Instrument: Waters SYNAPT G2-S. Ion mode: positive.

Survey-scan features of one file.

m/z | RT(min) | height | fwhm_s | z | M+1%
737.950 | 13.97 | 3.0e2 | 2 | - | -
938.740 | 13.97 | 2.6e2 | 4 | - | -
803.607 | 13.97 | 2.5e2 | 5 | - | -
940.693 | 13.97 | 2.4e2 | 3 | - | -
794.673 | 13.97 | 2.3e2 | 1 | - | -
957.684 | 13.97 | 4.6e2 | 4 | - | -
301.286 | 13.97 | 4.6e2 | 2 | - | -
747.920 | 13.97 | 4.5e2 | 2 | - | -
955.756 | 13.97 | 4.3e2 | 7 | - | -
659.521 | 13.97 | 4.1e2 | 3 | - | -
784.662 | 13.97 | 3.7e2 | 4 | - | -
952.734 | 13.97 | 3.4e2 | 4 | - | -
947.718 | 13.97 | 3.1e2 | 3 | - | -
118.042 | 13.97 | 2.8e2 | 11 | - | -
934.703 | 13.97 | 2.6e2 | 3 | - | -
901.718 | 13.97 | 2.4e2 | 4 | - | -
547.471 | 13.97 | 2.3e2 | 3 | - | -
491.373 | 13.98 | 3.7e2 | 5 | - | -
689.525 | 13.98 | 3.4e2 | 1 | - | -
827.639 | 13.98 | 3.3e2 | 11 | - | -
887.556 | 13.98 | 3.1e2 | 2 | - | -
885.706 | 13.98 | 5.4e2 | 5 | - | -
886.717 | 13.98 | 5.2e2 | 2 | - | -
626.367 | 13.98 | 3.9e2 | 2 | - | -
939.679 | 13.98 | 3.5e2 | 2 | - | -
925.714 | 13.98 | 3.0e2 | 2 | - | -
815.606 | 13.98 | 2.5e2 | 2 | - | -
687.570 | 13.98 | 2.4e2 | 2 | - | -
953.749 | 13.98 | 3.5e2 | 15 | - | -
343.296 | 13.98 | 3.4e2 | 2 | - | -
343.229 | 13.98 | 3.0e2 | 7 | - | -
817.568 | 13.98 | 2.9e2 | 4 | - | -
785.572 | 13.98 | 2.7e2 | 3 | - | -
578.522 | 13.99 | 5.4e2 | 5 | - | -
744.944 | 13.99 | 4.3e2 | 8 | - | -
640.587 | 13.99 | 2.7e2 | 2 | - | -
549.490 | 13.99 | 2.5e2 | 5 | - | -
933.714 | 13.99 | 2.3e2 | 3 | - | -
619.619 | 14.00 | 4.9e2 | 4 | - | -
282.277 | 14.00 | 4.5e2 | 6 | - | -
808.664 | 14.00 | 4.5e2 | 3 | - | -
134.069 | 14.00 | 4.0e2 | 4 | - | -
969.738 | 14.00 | 4.0e2 | 3 | 1 | 77
985.729 | 14.00 | 3.9e2 | 5 | - | -
329.316 | 14.00 | 3.9e2 | 9 | - | -
629.548 | 14.00 | 3.3e2 | 3 | - | -
799.629 | 14.00 | 2.8e2 | 2 | - | -
401.381 | 14.00 | 2.5e2 | 2 | - | -
948.724 | 14.00 | 2.4e2 | 2 | - | -
151.098 | 14.00 | 2.3e2 | 2 | - | -
614.481 | 14.00 | 5.2e2 | 3 | - | -
953.729 | 14.00 | 4.3e2 | 4 | - | -
666.642 | 14.00 | 3.9e2 | 3 | - | -
813.593 | 14.00 | 3.7e2 | 5 | - | -
655.569 | 14.00 | 3.6e2 | 6 | - | -
601.515 | 14.00 | 3.5e2 | 9 | - | -
855.596 | 14.00 | 3.2e2 | 2 | - | -
961.752 | 14.00 | 3.0e2 | 6 | - | -
788.584 | 14.00 | 2.7e2 | 2 | - | -
339.288 | 14.00 | 2.5e2 | 3 | - | -
761.594 | 14.00 | 4.8e2 | 17 | - | -
279.232 | 14.00 | 4.4e2 | 28 | - | -
799.551 | 14.00 | 4.4e2 | 6 | - | -
748.420 | 14.00 | 4.0e2 | 5 | - | -
775.429 | 14.00 | 3.6e2 | 4 | - | -
827.603 | 14.00 | 3.4e2 | 10 | - | -
901.692 | 14.00 | 3.2e2 | 5 | - | -
883.690 | 14.00 | 3.0e2 | 4 | - | -
989.686 | 14.00 | 3.0e2 | 3 | - | -
941.678 | 14.00 | 2.8e2 | 3 | - | -
869.715 | 14.00 | 2.7e2 | 3 | - | -
139.124 | 14.00 | 2.7e2 | 3 | - | -
899.677 | 14.00 | 2.5e2 | 3 | - | -
945.706 | 14.01 | 5.2e2 | 3 | 1 | 68
801.586 | 14.01 | 4.2e2 | 11 | - | -
975.690 | 14.01 | 3.5e2 | 2 | - | -
812.622 | 14.01 | 3.4e2 | 6 | - | -
604.536 | 14.01 | 3.3e2 | 3 | - | -
760.577 | 14.01 | 3.3e2 | 6 | - | -
98.962 | 14.01 | 3.2e2 | 3 | - | -
939.665 | 14.01 | 2.9e2 | 2 | - | -
584.474 | 14.01 | 2.9e2 | 2 | - | -
350.255 | 14.01 | 2.9e2 | 2 | - | -
811.610 | 14.01 | 2.5e2 | 2 | - | -
903.717 | 14.01 | 4.4e2 | 1 | - | -
951.710 | 14.01 | 3.1e2 | 2 | - | -
973.701 | 14.01 | 2.4e2 | 1 | - | -
197.045 | 14.01 | 2.3e2 | 2 | - | -
1158.804 | 14.02 | 4.6e2 | 2 | - | -
663.451 | 14.02 | 3.9e2 | 2 | - | -
835.637 | 14.02 | 3.5e2 | 4 | - | -
793.663 | 14.02 | 3.5e2 | 1 | - | -
606.608 | 14.02 | 3.4e2 | 4 | - | -
814.606 | 14.02 | 3.0e2 | 3 | - | -
494.390 | 14.02 | 3.0e2 | 3 | - | -
627.534 | 14.02 | 2.9e2 | 1 | - | -
571.462 | 14.02 | 2.8e2 | 5 | - | -
815.573 | 14.02 | 2.5e2 | 1 | - | -
526.424 | 14.02 | 4.3e2 | 2 | - | -
843.609 | 14.02 | 4.2e2 | 3 | - | -
957.703 | 14.02 | 4.1e2 | 3 | - | -
187.145 | 14.02 | 3.4e2 | 5 | - | -
345.245 | 14.02 | 2.9e2 | 2 | - | -
699.593 | 14.02 | 2.6e2 | 2 | - | -
745.594 | 14.02 | 2.5e2 | 2 | - | -
591.504 | 14.02 | 4.9e2 | 3 | - | -
959.716 | 14.02 | 4.6e2 | 2 | - | -
687.560 | 14.02 | 4.4e2 | 4 | - | -
762.925 | 14.02 | 3.7e2 | 4 | - | -
907.701 | 14.02 | 3.4e2 | 1 | 1 | 59
512.416 | 14.02 | 3.4e2 | 5 | - | -
819.652 | 14.02 | 3.0e2 | 3 | - | -
936.733 | 14.02 | 2.8e2 | 3 | - | -
402.358 | 14.02 | 2.7e2 | 3 | - | -
855.663 | 14.02 | 2.6e2 | 1 | - | -
719.545 | 14.02 | 2.4e2 | 2 | - | -
703.542 | 14.03 | 5.4e2 | 2 | - | -
578.522 | 14.03 | 5.2e2 | 12 | - | -
774.927 | 14.03 | 5.2e2 | 6 | - | -
813.544 | 14.03 | 4.7e2 | 14 | - | -
787.595 | 14.03 | 4.3e2 | 6 | - | -
911.745 | 14.03 | 4.0e2 | 2 | - | -
887.555 | 14.03 | 4.0e2 | 3 | - | -
170.129 | 14.03 | 3.8e2 | 21 | - | -
319.225 | 14.03 | 3.3e2 | 2 | - | -
761.432 | 14.03 | 4.1e2 | 1 | - | -
769.595 | 14.03 | 3.4e2 | 10 | - | -
947.797 | 14.03 | 3.3e2 | 5 | - | -
469.353 | 14.03 | 2.8e2 | 2 | - | -
658.499 | 14.03 | 2.3e2 | 1 | - | -
935.731 | 14.04 | 5.3e2 | 12 | - | -
1157.805 | 14.04 | 4.7e2 | 2 | - | -
393.298 | 14.04 | 3.9e2 | 6 | - | -
685.545 | 14.04 | 3.6e2 | 3 | - | -
443.331 | 14.04 | 3.6e2 | 3 | - | -
785.591 | 14.04 | 3.3e2 | 4 | 1 | 74
924.697 | 14.04 | 3.9e2 | 4 | - | -
701.530 | 14.04 | 3.4e2 | 5 | - | -
469.328 | 14.04 | 3.4e2 | 3 | - | -
881.685 | 14.04 | 3.4e2 | 7 | - | -
771.576 | 14.04 | 3.1e2 | 2 | - | -
956.738 | 14.04 | 3.1e2 | 4 | - | -
626.368 | 14.04 | 3.0e2 | 4 | - | -
971.716 | 14.04 | 2.9e2 | 2 | - | -
751.433 | 14.04 | 2.5e2 | 2 | - | -
759.412 | 14.04 | 2.5e2 | 2 | - | -
904.759 | 14.04 | 2.4e2 | 3 | - | -
925.721 | 14.04 | 5.2e2 | 1 | - | -
329.250 | 14.04 | 5.1e2 | 6 | - | -
912.721 | 14.04 | 4.6e2 | 3 | - | -
871.595 | 14.04 | 3.4e2 | 6 | - | -
716.549 | 14.04 | 3.2e2 | 3 | - | -
474.397 | 14.04 | 3.0e2 | 3 | - | -
363.312 | 14.04 | 2.9e2 | 3 | - | -
770.407 | 14.04 | 2.3e2 | 2 | - | -
606.611 | 14.05 | 4.3e2 | 3 | - | -
657.583 | 14.05 | 3.9e2 | 2 | - | -
264.269 | 14.05 | 3.9e2 | 5 | - | -
140.002 | 14.05 | 3.2e2 | 19 | - | -
598.492 | 14.05 | 3.0e2 | 5 | - | -
689.526 | 14.05 | 2.3e2 | 1 | - | -
686.553 | 14.05 | 4.4e2 | 10 | - | -
186.077 | 14.05 | 4.2e2 | 20 | - | -
939.674 | 14.05 | 3.9e2 | 3 | - | -
870.722 | 14.05 | 3.1e2 | 3 | - | -
983.716 | 14.05 | 2.8e2 | 2 | - | -
98.962 | 14.05 | 2.6e2 | 6 | - | -
971.753 | 14.05 | 2.5e2 | 2 | - | -
333.335 | 14.06 | 4.4e2 | 6 | - | -
599.504 | 14.06 | 4.2e2 | 1 | - | -
813.582 | 14.06 | 2.8e2 | 2 | - | -
927.680 | 14.06 | 2.5e2 | 3 | - | -
973.683 | 14.06 | 2.4e2 | 8 | - | -
631.628 | 14.06 | 5.2e2 | 3 | - | -
953.735 | 14.06 | 4.9e2 | 3 | - | -
935.720 | 14.06 | 4.0e2 | 2 | - | -
631.492 | 14.06 | 3.9e2 | 9 | - | -
329.315 | 14.06 | 3.4e2 | 2 | - | -
399.308 | 14.06 | 3.2e2 | 3 | - | -
956.727 | 14.06 | 3.2e2 | 3 | - | -
746.557 | 14.06 | 3.1e2 | 2 | - | -
656.521 | 14.06 | 3.0e2 | 2 | - | -
368.424 | 14.06 | 2.9e2 | 2 | - | -
441.323 | 14.06 | 2.9e2 | 3 | - | -
960.726 | 14.06 | 2.8e2 | 2 | - | -
936.747 | 14.06 | 2.6e2 | 3 | - | -
816.565 | 14.06 | 2.3e2 | 3 | 1 | 78
887.568 | 14.06 | 5.0e2 | 2 | - | -
702.537 | 14.06 | 4.6e2 | 6 | - | -
791.572 | 14.06 | 4.2e2 | 4 | - | -
764.637 | 14.06 | 4.1e2 | 8 | - | -
970.736 | 14.06 | 2.9e2 | 3 | - | -
413.266 | 14.07 | 5.4e2 | 13 | - | -
785.567 | 14.07 | 3.7e2 | 2 | - | -
134.069 | 14.07 | 2.6e2 | 3 | - | -
600.511 | 14.07 | 2.5e2 | 5 | - | -
956.758 | 14.08 | 3.7e2 | 3 | - | -
158.013 | 14.08 | 3.2e2 | 3 | - | -
1145.806 | 14.08 | 3.0e2 | 3 | - | -
158.097 | 14.08 | 3.0e2 | 5 | - | -
